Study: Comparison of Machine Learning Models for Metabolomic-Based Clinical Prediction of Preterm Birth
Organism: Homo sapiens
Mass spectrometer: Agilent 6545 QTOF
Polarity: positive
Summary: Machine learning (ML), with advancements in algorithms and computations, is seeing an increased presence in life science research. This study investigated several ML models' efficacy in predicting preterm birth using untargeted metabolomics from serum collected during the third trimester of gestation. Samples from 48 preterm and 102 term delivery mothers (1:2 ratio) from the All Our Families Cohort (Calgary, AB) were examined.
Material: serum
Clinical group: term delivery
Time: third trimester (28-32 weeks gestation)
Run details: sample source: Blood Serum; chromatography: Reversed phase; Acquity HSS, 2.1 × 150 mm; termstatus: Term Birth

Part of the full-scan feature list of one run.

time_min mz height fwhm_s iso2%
3.79 257.045 1.7e3 3 -
3.79 185.078 6.8e3 4 -
3.80 269.137 9.0e2 8 -
3.80 171.112 6.8e3 4 -
3.80 144.102 4.9e3 3 -
3.81 430.230 7.2e3 12 -
3.81 125.107 2.8e3 4 -
3.81 617.314 9.1e2 10 -
3.81 178.083 3.0e3 4 -
3.81 556.308 1.2e3 9 -
3.81 315.148 9.5e2 3 -
3.81 293.098 9.2e2 7 -
3.81 167.106 9.1e2 14 -
3.82 545.292 5.0e3 15 -
3.82 156.102 1.1e3 4 -
3.82 271.114 3.3e3 5 -
3.82 102.091 3.0e3 3 -
3.82 295.129 1.9e3 4 -
3.83 139.075 1.6e3 5 -
3.83 111.080 1.3e3 6 -
3.83 248.127 1.3e3 3 -
3.84 243.083 3.2e3 6 -
3.85 152.107 1.7e3 4 -
3.85 290.158 1.6e3 4 -
3.85 229.140 1.1e3 2 -
3.85 97.065 1.1e3 6 -
3.85 291.131 9.1e2 6 -
3.85 361.172 8.9e2 3 -
3.85 188.070 3.3e3 4 -
3.86 294.133 3.0e3 5 -
3.86 546.295 1.2e3 14 -
3.86 335.165 1.0e3 4 -
3.86 225.073 6.6e3 5 -
3.86 307.128 5.3e3 7 -
3.86 483.256 3.3e3 15 -
3.86 237.109 1.4e3 4 -
3.86 168.018 9.2e2 4 -
3.87 505.300 2.0e3 10 -
3.87 389.177 6.6e3 5 -
3.87 215.088 4.3e3 3 -
3.87 185.114 2.4e3 3 -
3.87 202.180 1.4e3 3 -
3.88 524.282 1.2e3 3 -
3.89 171.065 3.3e3 5 -
3.89 195.062 2.3e3 8 -
3.89 495.239 1.1e3 8 -
3.89 433.206 9.8e2 5 -
3.89 253.154 6.9e3 3 -
3.89 138.091 3.1e3 4 -
3.89 257.135 1.4e3 10 -
3.89 250.083 9.8e2 5 -
3.90 196.094 4.1e3 4 -
3.90 308.109 1.4e3 4 -
3.90 191.044 1.8e3 4 -
3.90 256.024 1.5e3 4 -
3.90 310.127 8.8e2 6 -
3.91 330.177 2.2e3 3 -
3.91 240.158 1.7e3 3 -
3.91 233.126 4.7e3 3 -
3.91 529.291 1.6e3 8 -
3.92 243.119 5.5e3 9 -
3.92 359.166 3.9e3 7 -
3.92 404.214 3.5e3 8 -
3.92 179.127 3.4e3 3 -
3.92 208.094 1.6e3 4 -
3.92 197.128 1.2e3 4 -
3.92 144.102 6.2e3 3 -
3.92 125.107 2.6e3 3 -
3.92 88.039 1.7e3 4 -
3.92 225.159 1.5e3 4 -
3.92 168.149 1.2e3 4 -
3.93 374.203 6.5e3 3 -
3.93 289.124 4.4e3 4 -
3.93 190.083 1.8e3 4 -
3.93 478.250 1.6e3 7 -
3.93 228.114 1.2e3 4 -
3.94 125.059 7.2e3 3 -
3.94 191.029 1.8e3 4 -
3.94 265.153 1.7e3 4 -
3.94 147.041 2.5e3 4 -
3.94 123.094 1.1e3 7 -
3.95 194.117 2.6e3 4 -
3.95 183.078 1.9e3 3 -
3.95 144.042 1.2e3 4 -
3.95 160.133 1.0e3 4 -
3.95 241.068 1.0e3 4 -
3.95 206.012 5.9e3 3 -
3.95 80.507 4.1e3 4 -
3.95 327.200 3.3e3 3 -
3.95 247.078 2.3e3 4 -
3.95 303.132 2.3e3 4 -
3.95 77.038 2.2e3 3 -
3.95 124.075 1.8e3 4 -
3.95 255.169 1.5e3 4 -
3.95 126.530 9.8e2 4 -
3.95 161.547 9.5e2 3 -
3.96 141.034 3.3e3 2 -
3.96 163.039 2.4e3 4 -
3.96 211.057 2.2e3 5 -
3.96 176.068 2.2e3 4 -
3.96 121.534 1.6e3 4 -
3.96 256.116 1.4e3 5 -
3.96 160.006 9.3e2 4 -
3.96 192.063 3.7e3 4 -
3.96 101.522 9.8e2 4 -
3.97 216.074 2.1e3 4 -
3.97 207.071 1.8e3 4 -
3.97 345.177 1.4e3 4 -
3.97 170.081 1.2e3 4 -
3.97 291.167 6.6e3 3 -
3.97 203.028 1.1e3 4 -
3.97 229.141 1.0e3 4 -
3.98 218.138 1.2e3 7 -
3.98 144.081 7.2e3 3 -
3.98 183.101 6.7e3 7 -
3.98 515.282 5.3e3 8 -
3.98 589.319 2.9e3 16 -
3.98 654.346 1.8e3 7 -
3.98 183.062 1.5e3 4 -
3.98 499.251 1.1e3 3 -
3.99 543.277 1.3e3 11 -
4.00 137.534 4.0e3 3 -
4.00 189.013 3.3e3 3 -
4.00 388.219 2.7e3 3 -
4.00 764.429 1.9e3 5 -
4.00 197.092 1.7e3 2 -
4.00 501.266 1.0e3 16 -
4.00 360.195 1.0e3 3 -
4.00 175.034 7.5e3 8 -
4.00 158.048 5.2e3 3 -
4.00 176.032 3.6e3 3 -
4.00 283.114 1.6e3 22 -
4.00 151.073 1.5e3 4 -
4.00 138.066 1.0e3 3 -
4.00 495.146 1.0e3 4 -
4.01 158.117 1.5e3 6 -
4.01 179.067 5.6e3 4 -
4.01 199.057 2.6e3 4 -
4.01 386.203 1.8e3 15 -
4.01 305.148 1.5e3 4 -
4.01 265.104 1.1e3 8 -
4.02 255.120 4.0e3 11 -
4.02 559.308 2.4e3 14 -
4.02 290.158 2.0e3 5 -
4.02 358.205 1.5e3 3 -
4.02 97.065 1.4e3 9 -
4.02 728.381 1.8e3 6 -
4.03 239.088 4.0e3 4 -
4.03 253.104 3.8e3 4 -
4.03 198.109 1.6e3 7 -
4.03 385.143 1.0e3 4 -
4.03 307.161 1.0e3 5 -
4.03 154.122 9.8e2 3 -
4.03 223.153 1.4e3 1 -
4.03 95.085 1.3e3 9 -
4.03 612.334 1.0e3 19 -
4.03 301.150 9.3e2 6 -
4.04 700.387 3.1e3 14 -
4.04 128.070 9.6e2 4 -
4.05 303.140 3.4e3 3 -
4.05 251.089 1.1e3 5 -
4.05 189.050 4.1e3 3 -
4.05 667.377 1.5e3 7 -
4.06 218.076 5.5e3 3 -
4.06 104.070 1.9e3 3 -
4.06 183.035 1.5e3 3 -
4.06 369.198 1.3e3 2 -
4.06 112.533 1.0e3 3 -
4.06 213.073 2.3e3 3 -
4.07 541.298 6.9e3 17 7
4.07 524.282 2.5e3 7 -
4.07 155.106 1.4e3 4 -
4.07 463.289 1.1e3 6 -
4.07 165.048 2.5e3 4 -
4.07 293.185 2.0e3 3 -
4.07 284.184 1.2e3 4 -
4.07 241.202 9.7e2 3 -
4.08 100.075 2.4e3 10 -
4.09 211.057 4.8e3 3 -
4.09 147.030 1.4e3 38 -
4.09 192.100 1.2e3 11 -
4.10 366.237 4.9e3 3 -
4.10 128.106 3.2e3 3 -
4.10 594.324 2.6e3 14 -
4.10 235.069 1.4e3 5 -
4.10 434.207 1.4e3 5 -
4.10 169.085 1.4e3 9 -
4.10 297.129 1.3e3 11 -
4.10 616.368 1.3e3 12 -
4.10 314.149 5.4e3 4 -
4.10 414.198 1.3e3 3 -
4.10 113.023 9.1e2 3 -
4.11 185.078 7.4e3 6 -
4.11 640.359 2.3e3 11 -
4.11 275.079 1.6e3 5 -
4.11 219.098 1.4e3 4 -
4.11 115.040 1.3e3 5 -
4.11 127.039 1.1e3 3 -
4.11 211.143 3.2e3 4 -
4.11 595.327 9.0e2 16 -
